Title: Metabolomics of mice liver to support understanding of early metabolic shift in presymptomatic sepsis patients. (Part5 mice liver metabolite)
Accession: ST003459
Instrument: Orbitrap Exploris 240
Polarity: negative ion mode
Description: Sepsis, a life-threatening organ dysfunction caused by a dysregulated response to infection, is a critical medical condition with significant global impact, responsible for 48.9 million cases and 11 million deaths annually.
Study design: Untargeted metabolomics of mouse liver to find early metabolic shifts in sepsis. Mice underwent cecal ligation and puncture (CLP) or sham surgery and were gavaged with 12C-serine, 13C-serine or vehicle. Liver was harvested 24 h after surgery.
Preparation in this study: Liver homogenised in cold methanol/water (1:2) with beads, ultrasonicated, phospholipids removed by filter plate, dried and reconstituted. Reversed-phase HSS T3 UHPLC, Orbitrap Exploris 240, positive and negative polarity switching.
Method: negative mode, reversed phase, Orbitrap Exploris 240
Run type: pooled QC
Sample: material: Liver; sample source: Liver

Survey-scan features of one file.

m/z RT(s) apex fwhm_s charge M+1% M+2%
170.871 15 1.7e5 18 - - -
234.761 15 1.5e5 15 - - -
230.766 15 1.3e5 12 - - -
138.860 15 7.8e4 18 - - -
210.884 15 7.7e4 16 - - -
161.885 15 4.6e4 16 - - -
159.869 16 1.3e5 19 - - -
334.838 16 1.2e5 16 - - -
196.941 16 1.1e5 42 - - -
170.941 17 2.5e5 54 - - -
461.795 17 1.2e5 49 - - -
197.940 17 9.3e4 44 - - -
212.882 18 5.4e4 19 - - -
236.759 18 5.3e4 14 - - -
180.879 18 3.9e4 16 - - -
178.880 19 7.7e4 24 - - -
142.947 19 4.9e4 35 - - -
215.927 19 4.5e4 23 - - -
336.836 19 4.5e4 16 - - -
169.945 19 3.9e4 24 - - -
199.936 23 6.2e4 34 - - -
154.947 25 1.4e5 53 - - -
200.933 25 7.8e4 42 - - -
129.867 27 1.5e5 15 - - -
91.912 27 1.0e5 50 - - -
122.894 27 6.1e4 42 - - -
159.860 27 4.0e4 4 - - -
136.902 32 4.7e4 44 - - -
463.794 36 1.1e5 49 - - -
169.907 39 7.9e4 45 - - -
123.902 40 1.9e5 46 - - -
315.864 40 1.0e5 44 - - -
145.881 40 7.5e4 32 - - -
129.936 41 1.7e5 23 1 11 -
125.899 41 6.3e4 43 - - -
151.897 41 5.3e4 48 - - -
126.874 41 4.2e4 39 - - -
116.929 42 2.2e5 13 - - -
153.913 42 1.9e5 45 - - -
189.871 42 1.6e5 39 - - -
223.902 42 1.4e5 44 - - -
252.916 42 8.0e4 44 - - -
173.926 42 7.8e4 23 - - -
155.910 42 7.2e4 44 - - -
195.811 42 5.3e4 25 - - -
285.853 42 3.8e4 21 - - -
171.879 44 4.7e4 38 - - -
242.887 44 6.7e4 38 - - -
158.908 45 5.0e4 41 - - -
257.819 45 4.5e4 34 - - -
309.856 46 4.6e4 50 - - -
230.843 46 3.9e4 30 - - -
143.884 48 1.0e5 31 - - -
210.879 48 6.8e4 20 - - -
187.874 49 2.1e5 39 - - -
163.847 49 1.9e5 30 - - -
219.863 49 1.9e5 38 - - -
161.850 49 1.8e5 30 - - -
129.867 49 1.6e5 26 - - -
209.834 49 1.5e5 35 - - -
238.875 49 1.4e5 36 - - -
213.873 49 1.1e5 38 - - -
123.878 49 1.1e5 39 - - -
352.853 49 7.6e4 54 - - -
265.890 49 7.3e4 29 - - -
165.844 49 6.7e4 29 - - -
141.913 49 5.3e4 39 - - -
157.863 49 4.8e4 42 - - -
283.856 49 4.2e4 23 - - -
148.879 50 9.9e4 39 - - -
248.904 50 9.4e4 47 - - -
228.846 50 7.4e4 25 - - -
220.909 50 7.1e4 41 - - -
255.822 50 5.1e4 28 - - -
195.907 51 4.4e4 42 - - -
199.899 52 2.5e5 48 - - -
116.928 52 2.3e5 10 - - -
133.907 52 1.5e5 42 - - -
293.885 52 9.5e4 22 - - -
275.919 52 8.7e4 33 - - -
85.947 52 6.1e4 25 - - -
240.872 52 5.2e4 31 - - -
455.786 53 4.0e4 51 - - -
145.941 54 5.3e4 15 - - -
89.024 55 3.0e5 11 - - -
162.839 55 2.3e5 7 - - -
126.881 55 1.7e5 7 - - -
334.838 55 1.2e5 7 1 16 -
128.878 55 1.1e5 7 - - -
172.868 55 1.1e5 8 - - -
326.830 55 9.6e4 8 - - -
187.861 55 8.0e4 6 - - -
98.907 55 6.7e4 13 - - -
153.900 55 6.4e4 6 - - -
197.890 55 5.8e4 6 - - -
138.907 55 5.4e4 13 - - -
146.931 55 5.1e4 14 - - -
210.884 55 5.0e4 10 - - -
163.929 55 4.7e4 6 - - -
248.887 55 4.6e4 5 - - -
193.877 55 4.4e4 7 - - -
207.919 55 4.4e4 7 - - -
215.926 55 4.2e4 6 - - -
334.863 55 4.0e4 8 - - -
160.842 55 2.0e5 6 - - -
231.871 55 8.9e4 59 - - -
164.836 55 7.2e4 6 - - -
212.882 56 4.5e4 8 - - -
265.851 56 4.1e4 44 - - -
219.845 57 1.7e5 45 - - -
221.842 57 1.1e5 46 - - -
183.848 57 5.1e4 6 - - -
238.858 57 4.0e4 6 - - -
197.808 57 6.4e4 31 - - -
189.858 57 5.2e4 6 - - -
455.759 57 4.0e4 43 - - -
246.965 58 4.4e4 27 - - -
179.936 60 2.1e5 56 - - -
116.928 60 1.9e5 5 - - -
129.936 60 1.5e5 6 - - -
205.936 60 6.2e4 55 - - -
85.947 60 6.0e4 5 - - -
103.920 60 5.3e4 61 - - -
161.926 60 5.1e4 8 - - -
117.936 60 4.9e4 58 - - -
402.917 61 2.5e5 3 - - -
312.903 61 2.2e5 2 - - -
131.984 61 1.9e5 3 - - -
233.931 61 1.6e5 58 1 6 -
314.900 61 1.4e5 2 - - -
275.906 61 1.4e5 4 - - -
418.892 61 1.4e5 3 1 32 37
294.880 61 1.3e5 3 1 27 44
289.949 61 1.1e5 3 - - -
144.904 61 1.1e5 3 - - -
320.886 61 1.1e5 5 - - -
154.933 61 1.1e5 2 - - -
274.879 61 1.1e5 2 - - -
434.867 61 9.4e4 3 - - -
178.949 61 9.3e4 3 - - -
325.880 61 9.2e4 2 - - -
316.898 61 8.4e4 2 - - -
110.943 61 8.2e4 3 - - -
276.876 61 7.7e4 3 - - -
278.874 61 6.8e4 3 - - -
388.937 61 6.6e4 2 - - -
100.914 61 6.2e4 3 - - -
156.930 61 5.6e4 3 - - -
190.891 61 5.3e4 3 - - -
317.886 61 5.3e4 3 - - -
262.930 61 5.0e4 3 - - -
102.911 61 5.0e4 3 - - -
260.919 61 4.9e4 3 - - -
102.989 61 4.8e4 3 - - -
307.907 61 4.4e4 3 - - -
244.964 61 4.4e4 2 - - -
450.841 61 4.1e4 3 - - -
198.923 61 4.0e4 2 - - -
365.884 61 3.9e4 4 - - -
136.872 62 2.4e5 3 1 11 27
134.875 62 1.9e5 3 - - -
180.862 62 1.3e5 3 - - -
178.865 62 1.1e5 3 - - -
188.894 62 7.1e4 3 - - -
182.859 62 6.4e4 3 - - -
112.940 62 5.8e4 3 - - -
168.836 62 2.7e5 3 - - -
172.830 62 2.5e5 2 - - -
303.913 62 8.5e4 32 - - -
140.868 62 4.6e4 3 - - -
157.881 62 3.9e4 3 - - -
191.842 62 3.9e4 3 - - -
84.991 64 9.9e4 2 - - -
226.966 64 5.0e4 3 - - -
131.083 64 1.4e5 3 - - -
258.916 65 1.3e5 3 - - -
327.010 65 8.7e4 3 - - -
98.974 65 7.8e4 3 - - -
232.130 65 7.1e4 3 - - -
426.839 65 6.9e4 2 - - -
333.059 65 5.1e4 3 - - -
194.947 66 9.3e4 3 - - -
258.038 66 7.5e4 3 - - -
140.012 66 2.3e5 3 - - -
289.033 66 1.7e5 3 - - -
104.954 66 1.6e5 2 - - -
181.966 67 2.7e5 2 - - -
216.135 67 2.6e5 3 - - -
165.844 67 2.4e5 2 - - -
74.025 67 2.1e5 3 - - -
225.062 67 2.1e5 3 - - -
179.842 67 1.4e5 4 - - -
201.071 67 1.4e5 3 - - -
138.860 67 1.3e5 4 - - -
203.074 67 6.3e4 3 - - -
138.907 67 5.4e4 3 - - -
96.960 68 2.6e5 9 - - -
79.957 68 1.3e5 3 - - -
177.845 68 1.2e5 3 - - -
223.933 68 9.4e4 3 - - -
131.046 68 2.4e5 4 - - -
269.938 68 1.9e5 2 - - -
215.869 68 1.9e5 3 - - -
176.817 68 1.5e5 3 - - -
217.865 68 1.4e5 3 - - -
103.004 69 2.2e5 6 - - -
209.030 69 1.6e5 5 - - -
85.947 69 1.1e5 7 - - -
158.931 69 1.0e5 3 - - -
144.923 69 4.2e4 3 - - -
142.944 70 2.8e5 4 1 14 -
129.936 70 2.7e5 8 - - -
191.067 70 2.5e5 3 - - -
221.903 70 2.4e5 3 - - -
218.078 70 2.2e5 2 - - -
177.913 70 1.8e5 3 - - -
310.941 70 1.7e5 3 - - -
205.035 70 1.5e5 4 - - -
133.014 70 8.2e4 6 - - -
203.937 70 7.9e4 3 - - -
183.848 70 7.3e4 3 - - -
316.080 70 6.4e4 2 - - -
174.828 70 6.1e4 3 - - -
159.947 70 5.8e4 3 - - -
113.942 70 5.1e4 3 - - -
161.057 70 2.8e5 3 - - -
299.919 70 1.2e5 4 - - -
201.051 70 1.0e5 2 - - -
233.971 70 1.0e5 3 - - -
126.881 70 4.8e4 5 - - -
127.051 71 3.0e5 3 - - -
289.974 71 2.1e5 3 - - -
244.987 71 1.1e5 3 - - -
198.061 71 1.1e5 3 - - -
189.858 71 8.9e4 3 - - -
285.990 71 8.2e4 3 - - -
196.941 71 5.5e4 49 - - -
74.025 72 2.9e5 3 - - -
558.065 72 2.3e5 7 1 20 -
258.979 72 1.4e5 3 - - -
225.100 72 9.4e4 3 - - -
262.973 72 6.8e4 3 - - -
576.076 72 6.6e4 4 - - -
325.125 72 2.5e5 3 - - -
163.025 72 1.5e5 4 - - -
131.083 72 1.0e5 3 - - -
298.114 73 2.9e5 3 - - -
75.009 73 2.3e5 4 - - -
346.034 73 9.5e4 2 - - -
99.009 73 8.5e4 9 - - -
184.073 73 5.8e4 3 - - -
158.939 73 5.8e4 6 - - -
246.073 74 3.0e5 3 - - -
323.979 74 2.7e5 4 1 14 -
245.971 74 2.6e5 3 - - -
152.996 74 2.6e5 3 - - -
546.173 74 2.4e5 2 - - -
87.009 74 2.1e5 5 - - -
379.021 74 2.1e5 2 - - -
211.001 74 1.7e5 3 - - -
424.032 74 1.6e5 3 - - -
286.974 74 1.6e5 3 - - -
205.053 74 1.5e5 3 - - -
277.033 74 1.5e5 3 - - -
85.030 74 1.3e5 4 - - -
274.141 74 1.3e5 5 - - -
370.026 74 1.2e5 3 - - -
326.110 74 1.1e5 3 - - -
362.875 74 8.5e4 9 - - -
203.087 74 8.0e4 4 - - -
314.984 74 7.9e4 3 - - -
343.994 74 6.6e4 3 - - -
274.859 74 5.5e4 3 - - -
83.014 74 5.2e4 3 - - -
286.989 74 4.9e4 5 - - -
275.125 74 4.9e4 3 - - -
278.982 74 4.7e4 4 - - -
73.030 74 4.1e4 4 - - -
412.031 74 2.7e5 5 1 14 -
300.040 74 2.4e5 3 - - -
259.105 74 2.1e5 3 - - -
275.044 74 1.9e5 3 - - -
273.979 74 1.8e5 3 - - -
135.030 74 1.8e5 5 - - -
228.799 74 1.4e5 3 - - -
403.036 74 1.4e5 3 - - -
181.072 74 1.4e5 3 - - -
218.043 74 1.2e5 4 - - -
167.952 74 1.0e5 3 - - -
306.969 74 9.0e4 3 - - -
182.066 74 8.3e4 3 - - -
247.810 74 6.7e4 3 - - -
304.071 74 5.2e4 4 - - -
339.838 75 2.2e5 3 - - -
242.052 75 1.4e5 5 - - -
295.025 75 1.4e5 5 - - -
275.054 75 1.1e5 4 - - -
217.048 75 9.7e4 3 - - -
267.030 75 9.1e4 5 - - -
341.835 75 6.6e4 5 - - -
171.947 75 5.4e4 8 - - -
116.929 76 2.6e5 19 - - -
277.973 76 2.5e5 7 - - -
151.061 76 1.8e5 3 - - -
339.110 76 1.5e5 3 - - -
118.993 76 9.0e4 23 - - -
187.038 76 7.9e4 2 - - -
229.047 76 7.8e4 3 - - -
247.057 76 6.8e4 3 - - -
120.012 76 6.6e4 3 - - -
145.941 76 4.8e4 66 - - -
197.067 76 4.6e4 3 - - -
247.041 76 2.1e5 3 - - -
260.089 76 2.0e5 5 - - -
194.104 76 1.9e5 3 - - -
397.116 76 1.7e5 3 - - -
162.983 76 1.5e5 15 - - -
221.025 76 4.2e4 3 - - -
308.099 77 1.5e5 3 - - -
159.870 77 1.5e5 4 - - -
178.881 77 9.3e4 3 - - -
230.126 77 6.5e4 3 - - -
313.950 78 1.6e5 5 1 11 -
174.088 78 7.4e4 3 - - -
131.083 78 7.2e4 3 - - -
350.070 78 3.9e4 3 - - -
341.895 78 3.0e5 3 - - -
333.932 78 2.3e5 3 - - -
269.942 78 1.9e5 5 1 9 -
335.929 78 1.5e5 3 - - -
164.039 78 1.3e5 3 - - -
307.915 78 1.3e5 3 - - -
293.013 78 1.2e5 3 - - -
387.115 78 1.1e5 3 - - -
275.002 78 9.3e4 3 - - -
301.926 78 9.2e4 3 - - -
343.891 78 8.8e4 3 - - -
297.955 78 7.4e4 3 - - -
214.997 78 7.0e4 3 - - -
272.054 78 6.6e4 3 - - -
357.104 78 6.1e4 3 - - -
158.847 78 4.5e4 9 - - -
326.928 78 4.3e4 7 - - -
177.913 78 4.3e4 4 - - -
341.109 78 4.0e4 3 - - -
197.808 79 3.0e5 4 - - -
195.811 79 2.6e5 4 - - -
164.836 79 2.4e5 9 - - -
244.142 79 2.2e5 3 1 10 -
255.822 79 1.4e5 10 - - -
199.805 79 1.3e5 4 - - -
239.931 79 1.1e5 3 - - -
183.848 79 9.5e4 10 - - -
242.079 79 9.0e4 3 - - -
185.845 79 7.0e4 14 - - -
293.968 79 7.0e4 3 - - -
189.858 79 5.5e4 10 - - -
296.917 79 5.3e4 3 - - -
265.015 79 4.9e4 2 - - -
265.929 79 4.9e4 3 - - -
259.816 79 4.2e4 5 - - -
377.086 79 4.1e4 3 - - -
247.963 80 1.6e5 4 - - -
170.833 80 1.2e5 10 - - -
177.041 80 9.7e4 3 - - -
187.861 80 8.9e4 11 - - -
172.830 80 8.3e4 6 - - -
110.985 80 3.0e5 3 - - -
345.864 80 2.9e5 3 - - -
308.971 80 2.7e5 4 1 13 28
220.083 80 2.7e5 3 1 8 -
347.861 80 2.4e5 3 - - -
344.948 80 2.2e5 4 1 12 67
175.072 80 2.2e5 3 - - -
216.099 80 2.0e5 3 - - -
233.078 80 1.9e5 3 - - -
283.939 80 1.5e5 4 - - -
145.062 80 1.5e5 6 - - -
319.000 80 1.3e5 3 - - -
274.919 80 1.2e5 3 - - -
313.881 80 1.1e5 4 - - -
284.948 80 1.1e5 3 - - -
423.963 80 1.1e5 3 - - -
495.001 80 9.7e4 3 - - -
382.921 80 9.4e4 4 - - -
380.924 80 8.9e4 4 - - -
266.088 80 8.9e4 3 - - -
168.836 80 8.7e4 10 - - -
271.915 80 7.7e4 4 - - -
349.857 80 7.5e4 3 - - -
307.892 80 6.5e4 3 - - -
387.987 80 4.4e4 2 - - -
152.996 80 4.2e4 3 - - -
453.974 80 4.1e4 3 - - -
152.002 81 2.2e5 3 - - -
110.976 81 1.6e5 3 - - -
257.819 81 1.3e5 10 - - -
254.986 81 7.5e4 3 - - -
369.898 81 5.7e4 3 - - -
354.977 81 4.2e4 3 - - -
